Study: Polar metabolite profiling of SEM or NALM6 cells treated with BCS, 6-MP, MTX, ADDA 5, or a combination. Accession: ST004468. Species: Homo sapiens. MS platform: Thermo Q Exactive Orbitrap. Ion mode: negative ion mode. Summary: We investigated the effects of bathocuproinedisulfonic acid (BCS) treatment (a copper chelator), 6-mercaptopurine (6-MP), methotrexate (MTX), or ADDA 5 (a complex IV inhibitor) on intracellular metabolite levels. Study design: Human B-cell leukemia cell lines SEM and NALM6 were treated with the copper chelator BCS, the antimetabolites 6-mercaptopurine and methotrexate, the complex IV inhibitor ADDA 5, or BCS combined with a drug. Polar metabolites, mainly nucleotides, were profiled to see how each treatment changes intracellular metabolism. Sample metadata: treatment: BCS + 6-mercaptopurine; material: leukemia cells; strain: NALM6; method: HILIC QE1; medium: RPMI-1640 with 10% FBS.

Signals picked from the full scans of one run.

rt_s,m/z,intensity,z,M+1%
839,99.009,9.6e5,-,-
839,229.977,8.9e5,1,5
839,101.025,8.9e5,-,-
839,191.020,8.4e5,-,-
839,117.019,7.7e5,-,-
839,251.016,6.1e5,1,7
839,183.113,6.0e5,-,-
844,115.004,1.2e6,1,5
844,103.004,9.4e5,-,-
846,175.025,4.4e6,1,7
846,229.977,1.4e6,1,8
846,251.016,1.4e6,1,5
846,191.020,1.3e6,-,-
846,88.004,1.0e6,-,-
846,335.017,8.9e5,1,16
846,75.009,8.5e5,-,-
846,254.016,6.9e5,-,-
849,135.030,3.3e6,-,-
851,138.020,2.0e6,-,-
851,306.986,1.9e6,1,13
851,335.017,1.2e6,-,-
851,229.977,8.4e5,-,-
851,255.233,5.3e5,1,19
852,76.988,7.1e5,-,-
854,251.016,6.5e5,-,-
855,105.019,2.1e6,-,-
855,80.965,1.1e6,-,-
855,99.009,9.1e5,-,-
855,89.025,8.5e5,-,-
855,191.020,6.4e5,-,-
855,83.025,5.4e5,-,-
855,96.970,5.4e5,-,-
857,229.977,9.9e5,-,-
859,335.017,1.4e6,1,13
860,154.947,5.4e5,-,-
862,76.988,7.3e5,-,-
867,115.004,1.8e6,-,-
867,73.017,1.6e6,-,-
867,103.004,1.3e6,-,-
867,174.017,8.5e5,-,-
867,150.017,5.7e5,-,-
869,335.017,1.1e6,-,-
872,170.010,2.0e6,-,-
872,229.977,1.3e6,-,-
872,172.958,1.1e6,-,-
872,136.040,8.7e5,-,-
874,80.965,1.3e6,-,-
874,117.019,9.2e5,-,-
875,88.004,1.2e6,-,-
875,251.016,8.6e5,-,-
875,85.004,5.9e5,-,-
875,83.025,5.5e5,-,-
875,254.016,5.1e5,-,-
877,147.030,3.1e6,-,-
877,129.019,2.6e6,1,6
877,105.019,2.5e6,1,3
877,75.009,1.1e6,-,-
877,89.025,1.0e6,-,-
877,111.009,9.8e5,-,-
877,87.009,8.0e5,-,-
877,129.031,7.6e5,1,7
877,191.020,6.8e5,-,-
877,98.025,6.1e5,-,-
877,96.970,6.0e5,-,-
877,76.970,5.4e5,-,-
877,74.025,5.3e5,-,-
883,154.015,3.6e6,1,7
883,170.010,2.3e6,1,6
883,335.017,1.4e6,-,-
883,185.987,9.8e5,-,-
885,214.000,4.4e6,-,-
885,306.986,1.9e6,-,-
887,251.016,6.0e5,-,-
888,147.030,3.2e6,1,6
888,105.019,2.9e6,1,3
890,111.009,1.2e6,1,8
890,101.025,1.2e6,1,4
890,251.016,6.5e5,-,-
893,381.970,1.0e6,-,-
893,251.016,5.4e5,-,-
895,115.004,1.6e6,-,-
895,103.004,1.4e6,-,-
895,76.988,6.6e5,-,-
898,213.982,6.4e6,1,7
898,88.988,2.2e6,-,-
898,80.965,1.3e6,-,-
898,111.009,1.2e6,-,-
898,191.020,5.4e5,-,-
898,76.970,4.6e5,-,-
899,335.017,9.2e5,-,-
899,381.970,5.5e5,-,-
904,411.963,4.0e6,-,-
904,378.988,2.6e6,1,16
905,73.017,9.6e5,-,-
905,103.004,8.2e5,-,-
906,94.981,5.9e6,-,-
906,75.009,1.3e6,-,-
906,76.988,1.1e6,-,-
906,83.025,6.6e5,-,-
910,378.989,2.9e6,-,-
910,138.020,2.3e6,-,-
910,381.971,7.2e5,-,-
910,413.959,5.3e5,-,-
915,105.019,2.5e6,-,-
915,138.020,2.4e6,-,-
915,426.955,2.4e6,1,16
915,170.010,2.3e6,-,-
915,127.004,1.4e6,-,-
915,106.996,1.1e6,-,-
915,110.025,1.0e6,-,-
915,322.981,9.0e5,1,15
915,96.970,5.4e5,-,-
916,80.965,1.4e6,-,-
916,117.019,9.3e5,-,-
916,168.984,6.7e5,-,-
916,123.009,5.1e5,-,-
923,213.999,5.0e6,-,-
923,129.019,2.4e6,-,-
924,191.020,5.4e5,-,-
931,382.965,5.6e5,-,-
936,83.025,4.6e5,-,-
937,89.024,9.3e5,-,-
937,96.970,5.6e5,-,-
939,105.019,2.4e6,-,-
939,145.014,1.9e6,-,-
941,389.476,1.1e6,-,-
941,251.016,7.6e5,-,-
944,103.004,5.1e5,-,-
947,101.025,7.5e5,-,-
949,363.978,3.5e6,1,14
951,779.959,6.7e5,1,34
964,105.019,2.5e6,-,-
964,127.004,1.1e6,-,-
964,80.965,1.0e6,-,-
964,89.025,9.5e5,-,-
964,94.993,5.0e5,-,-
969,88.004,9.3e5,-,-
985,138.020,1.6e6,-,-
991,105.019,2.2e6,-,-
993,425.972,8.1e5,1,16
993,88.988,1.4e6,-,-
993,401.960,6.4e5,1,17
1006,105.019,2.0e6,-,-
1013,147.030,2.0e6,-,-
1019,105.019,2.1e6,-,-
1026,138.020,1.4e6,-,-
1026,80.965,8.4e5,-,-
